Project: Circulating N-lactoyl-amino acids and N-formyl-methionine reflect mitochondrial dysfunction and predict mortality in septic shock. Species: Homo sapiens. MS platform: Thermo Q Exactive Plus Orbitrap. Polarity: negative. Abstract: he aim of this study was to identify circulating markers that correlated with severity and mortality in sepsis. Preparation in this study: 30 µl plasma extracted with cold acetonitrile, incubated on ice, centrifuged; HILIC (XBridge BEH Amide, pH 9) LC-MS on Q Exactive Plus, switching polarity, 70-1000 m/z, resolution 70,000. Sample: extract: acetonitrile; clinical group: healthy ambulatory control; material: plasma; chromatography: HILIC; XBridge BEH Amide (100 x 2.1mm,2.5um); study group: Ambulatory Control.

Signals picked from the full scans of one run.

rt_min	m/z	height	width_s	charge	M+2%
1.45	254.221	8.8e5	6	-	-
1.45	295.228	6.3e5	4	-	-
1.45	146.061	5.5e5	4	-	-
1.45	271.228	5.3e5	8	1	-
1.45	269.212	5.0e5	7	-	-
1.45	299.259	4.4e5	4	-	-
1.45	419.208	4.4e5	5	-	-
1.45	293.212	4.3e5	5	-	-
1.45	225.070	4.0e5	5	-	-
1.45	329.176	3.6e5	5	-	-
1.45	94.030	3.4e5	6	-	-
1.45	291.125	3.4e5	4	-	-
1.45	156.991	2.9e5	109	-	-
1.45	151.040	2.9e5	7	-	-
1.45	158.068	2.8e5	5	-	-
1.45	130.066	2.7e5	5	-	-
1.45	126.017	2.6e5	14	-	-
1.45	193.090	2.3e5	4	-	-
1.45	238.153	2.0e5	4	-	-
1.45	158.056	1.9e5	5	-	-
1.45	431.316	1.7e5	5	-	-
1.45	223.134	1.7e5	5	-	-
1.45	319.228	1.3e5	5	-	-
1.45	176.072	1.3e5	11	-	-
1.45	248.140	1.2e5	5	-	-
1.45	87.009	1.2e5	19	-	-
1.45	578.487	9.8e4	7	-	-
1.45	99.045	8.4e4	6	-	-
1.45	271.061	8.0e4	5	-	-
1.45	136.040	7.8e4	16	-	-
1.45	220.887	7.4e4	11	-	-
1.45	219.114	7.0e4	6	-	-
1.45	99.007	5.4e4	7	-	-
1.47	369.115	8.2e5	7	1	-
1.47	142.051	6.2e5	7	-	-
1.47	183.103	6.0e5	6	-	-
1.47	157.901	5.8e5	4	-	-
1.47	178.992	4.5e5	6	-	-
1.47	892.607	3.8e5	5	1	-
1.47	267.197	3.5e5	6	-	-
1.47	155.874	2.5e5	6	-	-
1.47	368.119	2.1e5	7	-	-
1.47	890.591	2.0e5	5	-	-
1.47	232.059	1.7e5	8	-	-
1.47	850.598	1.7e5	5	-	-
1.47	283.155	1.6e5	5	-	-
1.47	219.139	9.9e4	5	-	-
1.47	571.437	6.7e4	7	-	-
1.49	257.046	6.9e5	8	1	-
1.49	376.097	3.8e5	7	-	-
1.49	852.614	2.4e5	6	-	-
1.49	243.197	2.4e5	11	-	-
1.49	309.171	2.3e5	8	-	-
1.49	149.133	1.9e5	6	-	-
1.49	826.597	1.9e5	5	-	-
1.49	147.020	1.2e5	5	-	-
1.49	287.223	8.3e4	8	-	-
1.49	291.197	8.1e4	6	-	-
1.49	169.087	7.8e4	15	-	-
1.51	593.479	8.8e5	11	1	-
1.51	236.106	7.8e5	6	-	-
1.51	823.561	6.0e5	7	-	-
1.51	221.155	5.6e5	8	-	-
1.51	431.208	5.1e5	5	-	-
1.51	838.560	4.6e5	6	1	-
1.51	241.181	4.1e5	11	1	-
1.51	165.067	2.4e5	6	-	-
1.51	499.234	2.3e5	5	-	-
1.51	847.560	2.1e5	5	1	-
1.51	851.594	2.1e5	8	-	-
1.51	331.192	1.9e5	5	-	-
1.51	404.208	1.7e5	6	-	-
1.51	93.401	1.6e5	5	-	-
1.51	378.192	1.6e5	6	-	-
1.51	162.020	1.6e5	7	-	-
1.51	473.364	1.5e5	8	-	-
1.51	849.577	1.2e5	8	-	-
1.51	237.077	1.2e5	8	-	-
1.51	519.406	1.1e5	8	-	-
1.51	93.512	8.1e4	5	-	-
1.51	557.245	8.0e4	5	-	-
1.51	547.437	5.8e4	7	-	-
1.51	245.082	5.7e4	6	-	-
1.51	261.044	5.1e4	5	-	-
1.53	746.513	7.6e5	5	1	-
1.53	595.495	7.4e5	9	1	-
1.53	239.165	5.2e5	7	1	-
1.53	173.072	4.0e5	8	1	-
1.53	774.544	4.0e5	7	1	-
1.53	445.333	3.7e5	7	1	-
1.53	772.529	2.8e5	6	1	-
1.53	591.463	2.7e5	8	1	-
1.53	825.578	2.6e5	9	-	-
1.53	147.118	2.3e5	7	-	-
1.53	229.087	1.7e5	7	-	-
1.53	220.147	1.6e5	7	-	-
1.53	776.558	1.6e5	6	-	-
1.53	790.537	1.5e5	5	-	-
1.53	187.055	1.1e5	5	-	-
1.53	140.035	1.1e5	6	-	-
